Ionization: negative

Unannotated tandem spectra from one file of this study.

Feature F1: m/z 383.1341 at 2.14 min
177.0909 (100), 108.0203 (6), 93.0332 (6), 92.0253 (4)

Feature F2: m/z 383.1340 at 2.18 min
177.0909 (100)

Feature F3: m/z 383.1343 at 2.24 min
177.0910 (100), 93.0330 (6), 108.0202 (5)

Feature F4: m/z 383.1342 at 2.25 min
177.0910 (100)

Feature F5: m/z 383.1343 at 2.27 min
177.0910 (100), 216.3017 (3)

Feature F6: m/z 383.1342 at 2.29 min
177.0908 (100), 93.0331 (4), 108.0204 (3)

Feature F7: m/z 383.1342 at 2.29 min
177.0910 (100)

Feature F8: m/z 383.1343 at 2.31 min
177.0912 (100), 200.9559 (3), 108.0209 (3)

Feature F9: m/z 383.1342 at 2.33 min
177.0910 (100)

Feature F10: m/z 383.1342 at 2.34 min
177.0909 (100)

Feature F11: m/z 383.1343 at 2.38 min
177.0910 (100)

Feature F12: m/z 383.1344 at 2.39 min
177.0908 (100), 81.0368 (4), 294.9413 (3), 180.8109 (3), 139.1502 (3), 140.8523 (3), 209.0313 (3)

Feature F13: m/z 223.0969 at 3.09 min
179.1068 (100), 132.9877 (9), 176.9791 (5), 135.0461 (5)

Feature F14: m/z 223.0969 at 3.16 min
88.9980 (100), 220.5885 (92), 192.1924 (69), 141.8611 (60), 84.8099 (60), 59.7223 (59), 73.7037 (55), 54.4538 (54)

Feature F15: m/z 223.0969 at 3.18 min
179.1064 (100), 132.9880 (16), 176.9783 (8), 86.0967 (7), 145.1236 (7), 112.0485 (6)

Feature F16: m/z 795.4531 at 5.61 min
355.1923 (100), 473.0885 (97), 294.7968 (92), 97.0419 (85), 650.3622 (83), 129.8725 (80)

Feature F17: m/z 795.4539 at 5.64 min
78.9574 (100), 304.2948 (27), 611.8817 (24), 651.5961 (23), 66.9840 (23), 219.0024 (23), 620.4833 (22), 191.1461 (21)

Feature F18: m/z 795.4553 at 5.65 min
587.3875 (100), 304.2895 (49), 644.2468 (40), 149.9545 (36), 93.0836 (36), 97.8942 (35), 131.9229 (34), 138.9118 (32), 398.1438 (32), 146.0968 (30)

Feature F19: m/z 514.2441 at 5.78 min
470.2549 (100), 220.6270 (33), 63.3084 (24), 115.2355 (23), 85.6227 (21), 76.6766 (20), 189.6808 (20), 58.3756 (19)

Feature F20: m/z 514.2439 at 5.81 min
217.2083 (100), 470.2543 (31), 433.9034 (22), 63.9573 (21), 74.9614 (20), 134.9375 (20)

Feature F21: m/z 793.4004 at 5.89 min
78.9575 (100), 216.9730 (59), 328.1855 (15), 596.6284 (15), 74.9163 (13), 668.4284 (13), 212.0386 (12), 758.4334 (12), 737.9137 (12)

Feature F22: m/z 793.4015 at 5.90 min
78.9576 (100), 216.9639 (98), 152.9947 (94), 75.0072 (52), 85.0278 (35), 110.8621 (25), 96.9854 (22), 246.9944 (22), 97.0286 (21), 113.0224 (21)

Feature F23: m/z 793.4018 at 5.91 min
78.9577 (100), 216.9645 (75), 75.0073 (25), 589.5473 (20), 94.9030 (15), 252.9862 (14)

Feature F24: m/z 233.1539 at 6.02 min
233.1543 (100), 136.9309 (19), 220.6248 (7), 73.4266 (5), 122.7719 (5), 77.0603 (4)
